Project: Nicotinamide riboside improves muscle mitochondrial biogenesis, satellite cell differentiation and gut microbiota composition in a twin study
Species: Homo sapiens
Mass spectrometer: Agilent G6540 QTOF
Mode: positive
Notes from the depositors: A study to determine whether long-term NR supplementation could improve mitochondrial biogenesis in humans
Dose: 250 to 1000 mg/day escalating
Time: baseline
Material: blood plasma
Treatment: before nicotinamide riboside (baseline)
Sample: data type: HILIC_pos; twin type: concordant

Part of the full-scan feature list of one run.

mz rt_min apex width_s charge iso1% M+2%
710.348 3.43 1.0e3 4 - - -
708.348 3.43 9.8e2 5 - - -
796.783 3.43 9.4e2 3 - - -
482.557 3.43 9.3e2 4 - - -
1002.081 3.43 7.9e2 2 - - -
947.280 3.43 7.4e2 2 - - -
962.220 3.43 6.9e2 4 - - -
989.138 3.43 6.7e2 4 - - -
243.287 3.43 6.6e2 11 - - -
786.278 3.43 6.2e2 3 - - -
780.283 3.43 6.2e2 4 - - -
959.966 3.43 5.4e2 2 - - -
453.399 3.43 4.5e2 7 - - -
260.761 3.44 2.5e3 16 - - -
188.826 3.44 2.2e3 15 - - -
486.553 3.44 1.5e3 13 - - -
558.488 3.44 1.4e3 6 - - -
412.621 3.44 1.3e3 16 - - -
488.549 3.44 1.1e3 6 - - -
562.483 3.44 1.1e3 6 - - -
636.415 3.44 1.1e3 6 - - -
712.341 3.44 9.3e2 4 - - -
490.547 3.44 6.7e2 6 - - -
1189.008 3.44 4.5e2 2 - - -
556.494 3.44 4.1e2 4 - - -
338.689 3.45 2.3e3 15 - - -
410.623 3.45 1.3e3 14 - - -
55.990 3.45 1.1e3 3 - - -
166.086 3.45 7.1e2 4 - - -
638.410 3.45 5.3e2 15 - - -
364.141 3.45 5.0e2 3 - - -
71.037 3.48 6.6e2 6 - - -
584.466 3.50 4.0e2 3 - - -
260.070 3.52 7.7e2 6 - - -
340.685 3.53 8.5e2 9 - - -
435.178 3.53 5.9e2 11 - - -
142.087 3.54 1.4e3 3 - - -
145.097 3.54 1.3e3 5 - - -
1006.077 3.54 9.4e2 7 - - -
782.286 3.54 5.5e2 4 - - -
217.003 3.54 5.3e2 3 - - -
985.150 3.54 4.6e2 6 - - -
1014.065 3.54 4.2e2 10 - - -
312.156 3.55 1.5e3 7 - - -
1010.072 3.55 1.1e3 5 - - -
601.517 3.55 1.0e3 6 1 49 -
190.823 3.55 1.0e3 3 - - -
276.196 3.55 1.0e3 10 - - -
114.065 3.55 8.4e2 6 - - -
364.146 3.55 8.0e2 7 - - -
414.619 3.55 7.6e2 12 - - -
1004.081 3.55 7.0e2 6 - - -
564.479 3.55 5.9e2 10 - - -
594.162 3.55 5.8e2 6 - - -
490.550 3.55 5.3e2 4 - - -
322.716 3.55 4.7e2 5 - - -
654.337 3.55 4.5e2 4 - - -
101.060 3.55 4.2e2 15 - - -
334.693 3.56 1.9e3 15 - - -
264.755 3.56 1.6e3 15 - - -
283.007 3.56 1.5e3 4 - - -
285.006 3.56 1.2e3 5 - - -
408.179 3.56 9.8e2 10 - - -
136.112 3.56 9.5e2 36 - - -
366.374 3.56 9.3e2 8 - - -
212.146 3.56 7.3e2 4 - - -
269.976 3.56 6.3e2 6 - - -
544.515 3.56 5.4e2 7 - - -
524.374 3.56 5.0e2 2 - - -
672.523 3.56 5.0e2 10 - - -
616.325 3.56 4.8e2 7 - - -
227.033 3.56 4.3e2 4 - - -
281.245 3.56 4.3e2 6 - - -
1002.084 3.56 4.1e2 7 - - -
186.828 3.57 2.7e3 15 - - -
225.030 3.57 2.0e3 3 - - -
169.061 3.57 1.1e3 4 - - -
189.058 3.57 7.7e2 13 - - -
408.626 3.57 7.3e2 14 - - -
592.326 3.57 5.6e2 9 - - -
472.578 3.57 5.5e2 12 - - -
337.327 3.57 5.4e2 9 - - -
694.371 3.57 5.2e2 11 - - -
239.083 3.57 4.6e2 4 - - -
334.311 3.57 4.5e2 7 - - -
454.372 3.57 4.5e2 14 - - -
987.145 3.57 4.2e2 6 - - -
369.385 3.57 4.1e2 14 - - -
496.421 3.58 2.1e3 54 - - -
496.340 3.58 2.0e3 12 1 36 -
376.297 3.58 1.9e3 9 - - -
337.143 3.58 1.8e3 10 - - -
336.324 3.58 1.4e3 9 - - -
158.067 3.58 1.4e3 10 - - -
116.891 3.58 1.3e3 15 - - -
226.180 3.58 7.5e2 5 - - -
520.340 3.58 6.7e2 7 - - -
547.399 3.58 6.0e2 16 - - -
504.209 3.58 5.6e2 5 - - -
428.339 3.58 5.3e2 4 - - -
590.308 3.58 5.2e2 6 - - -
988.109 3.58 5.1e2 5 - - -
706.352 3.58 5.1e2 9 - - -
258.100 3.58 4.9e2 4 - - -
482.556 3.58 4.6e2 7 - - -
176.128 3.58 4.5e2 4 - - -
540.447 3.59 1.5e3 62 - - -
468.581 3.59 8.0e2 14 - - -
992.098 3.59 7.0e2 8 - - -
396.645 3.59 6.1e2 15 - - -
1012.068 3.59 5.9e2 10 - - -
556.486 3.59 5.9e2 7 - - -
504.205 3.59 5.4e2 6 - - -
392.653 3.59 4.6e2 10 - - -
548.506 3.59 4.2e2 7 - - -
383.384 3.60 2.2e3 8 - - -
819.709 3.60 8.5e2 13 - - -
266.222 3.60 7.1e2 7 - - -
882.502 3.60 5.8e2 10 - - -
996.095 3.60 5.2e2 7 - - -
546.507 3.60 4.5e2 9 - - -
139.049 3.60 4.3e2 3 - - -
372.347 3.60 4.3e2 6 - - -
350.113 3.60 4.3e2 5 - - -
384.348 3.61 9.7e2 18 - - -
990.103 3.61 8.2e2 12 - - -
675.678 3.61 7.5e2 5 - - -
758.569 3.61 6.8e2 9 - - -
815.716 3.61 6.5e2 15 - - -
628.500 3.61 6.5e2 8 - - -
798.782 3.61 5.6e2 15 - - -
222.113 3.61 5.5e2 10 - - -
225.123 3.61 5.4e2 10 - - -
618.443 3.61 5.2e2 9 - - -
863.566 3.61 5.1e2 13 - - -
544.509 3.61 4.8e2 7 - - -
620.438 3.61 4.6e2 7 - - -
498.403 3.61 4.3e2 4 - - -
601.469 3.61 4.1e2 5 - - -
616.454 3.61 4.0e2 7 - - -
244.191 3.62 1.0e3 12 - - -
571.461 3.62 8.4e2 33 - - -
196.022 3.62 6.4e2 11 - - -
525.138 3.62 5.8e2 6 - - -
821.708 3.62 5.6e2 13 - - -
266.105 3.62 5.3e2 10 - - -
157.133 3.62 4.8e2 9 - - -
279.029 3.62 4.6e2 6 - - -
542.512 3.62 4.6e2 15 - - -
659.514 3.62 4.5e2 14 - - -
288.227 3.62 4.4e2 6 - - -
537.538 3.63 6.9e2 6 - - -
322.713 3.63 6.9e2 9 - - -
244.786 3.63 6.6e2 9 - - -
760.582 3.63 5.2e2 9 - - -
119.089 3.63 5.0e2 18 - - -
351.331 3.63 4.7e2 7 - - -
114.054 3.63 4.6e2 5 - - -
398.643 3.63 4.6e2 9 - - -
308.294 3.64 1.2e3 15 - - -
522.354 3.64 6.5e2 13 - - -
338.145 3.64 5.3e2 11 - - -
679.511 3.64 4.3e2 5 - - -
974.134 3.64 4.2e2 7 - - -
346.072 3.64 4.2e2 7 - - -
663.454 3.65 1.7e3 19 - - -
470.578 3.65 9.4e2 10 - - -
644.495 3.65 7.4e2 21 - - -
425.366 3.65 7.1e2 37 - - -
285.298 3.65 6.8e2 13 - - -
199.064 3.65 5.6e2 7 - - -
318.719 3.65 5.3e2 18 - - -
346.131 3.65 4.7e2 8 - - -
528.431 3.65 4.7e2 22 - - -
408.368 3.66 2.3e3 59 - - -
320.716 3.66 1.1e3 5 - - -
227.173 3.66 1.0e3 10 - - -
513.418 3.66 8.6e2 21 - - -
227.154 3.66 7.8e2 4 - - -
794.785 3.66 6.1e2 15 - - -
288.230 3.66 5.9e2 10 - - -
162.127 3.66 5.0e2 10 - - -
452.394 3.67 2.0e3 65 - - -
375.098 3.67 9.0e2 15 - - -
322.284 3.67 8.7e2 11 - - -
81.987 3.67 6.2e2 10 - - -
402.100 3.67 5.7e2 6 - - -
155.118 3.67 5.0e2 4 - - -
800.778 3.67 4.4e2 13 - - -
428.388 3.67 4.0e2 6 - - -
570.457 3.68 2.1e3 64 - - -
527.435 3.68 1.2e3 38 - - -
246.784 3.68 7.3e2 23 - - -
350.110 3.68 5.6e2 8 - - -
290.284 3.68 4.0e2 9 - - -
380.338 3.69 1.8e3 49 1 36 -
394.649 3.69 6.3e2 18 - - -
213.197 3.69 6.2e2 18 - - -
435.321 3.69 4.6e2 7 - - -
141.101 3.69 4.0e2 6 - - -
